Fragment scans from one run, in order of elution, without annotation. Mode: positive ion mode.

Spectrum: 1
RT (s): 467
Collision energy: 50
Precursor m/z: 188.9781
44.0348  0.836 / 45.9058  0.801 / 64.0821  0.780 / 90.0607  0.794 / 102.9942  0.913 / 104.0730  0.784 / 108.9081  0.945 / 110.9321  0.799 / 114.9221  0.997 / 114.9510  1.000
123.9377  0.855 / 127.8251  0.874 / 133.9845  0.968 / 140.1372  0.854 / 141.0202  0.763 / 144.0522  0.826 / 144.8612  0.812 / 145.9070  0.776 / 150.8153  0.886 / 151.0625  0.989
168.0436  0.896 / 180.9222  0.884
END

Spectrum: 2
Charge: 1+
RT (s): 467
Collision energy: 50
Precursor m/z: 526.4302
56.0696  0.601 / 89.0596  1.000 / 136.8102  0.655 / 223.6635  0.764
END

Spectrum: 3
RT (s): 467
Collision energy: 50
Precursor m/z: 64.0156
40.0450  0.794 / 40.7877  0.867 / 42.5710  0.842 / 42.7118  0.788 / 44.7266  0.783 / 44.7766  0.789 / 45.2899  0.920 / 46.4402  0.843 / 46.5417  0.780 / 48.9427  0.716
49.9725  0.885 / 51.2719  0.746 / 51.7118  0.757 / 52.6223  0.809 / 53.4724  0.857 / 53.7681  0.782 / 53.9679  0.810 / 57.8709  0.748 / 59.0757  0.844 / 60.2884  0.737
61.4721  1.000 / 62.0522  0.676
END

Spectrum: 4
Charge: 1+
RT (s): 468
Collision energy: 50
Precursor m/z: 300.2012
87.0340  0.538 / 89.0595  1.000 / 97.5255  0.573 / 131.2843  0.632 / 155.5266  0.551 / 201.7354  0.490 / 219.0744  0.568
END

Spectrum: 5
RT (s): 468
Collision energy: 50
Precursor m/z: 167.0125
50.5456  0.931 / 87.9278  1.000
END

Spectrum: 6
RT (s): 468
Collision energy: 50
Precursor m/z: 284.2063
79.1501  1.000 / 120.2205  0.730 / 151.1375  0.802 / 210.4742  0.823 / 239.8317  0.891
END

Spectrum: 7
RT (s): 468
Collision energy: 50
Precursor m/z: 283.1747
89.0597  0.916 / 123.1381  0.746 / 199.0366  0.984 / 235.7401  1.000
END

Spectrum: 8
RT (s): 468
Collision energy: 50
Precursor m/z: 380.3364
73.9715  1.000 / 87.9437  0.855 / 197.7711  0.889 / 200.8281  0.979 / 376.9359  0.952
END

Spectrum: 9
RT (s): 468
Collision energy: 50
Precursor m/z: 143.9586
40.4304  0.200 / 42.3678  0.241 / 44.7528  0.224 / 59.6163  0.215 / 71.4891  0.231 / 72.0809  1.000 / 129.6699  0.227 / 139.4077  0.224
END

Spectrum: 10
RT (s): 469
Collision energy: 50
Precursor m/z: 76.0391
52.7674  0.445 / 55.1866  0.502 / 76.0390  1.000
END

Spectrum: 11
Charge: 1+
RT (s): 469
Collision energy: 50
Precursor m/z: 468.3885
63.7110  0.566 / 80.5017  0.660 / 89.0599  1.000 / 107.1914  0.639 / 132.5742  0.749 / 319.8394  0.637 / 322.9721  0.721
END

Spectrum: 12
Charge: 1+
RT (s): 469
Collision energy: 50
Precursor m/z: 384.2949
54.0544  0.965 / 59.6479  0.848 / 72.4307  0.909 / 75.1546  0.890 / 94.4954  0.955 / 112.5967  0.930 / 119.8943  1.000 / 123.4073  0.947 / 123.8143  0.868 / 172.8195  0.959
END

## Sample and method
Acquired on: Thermo Orbitrap Exploris 240
Run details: run type: blank
Title: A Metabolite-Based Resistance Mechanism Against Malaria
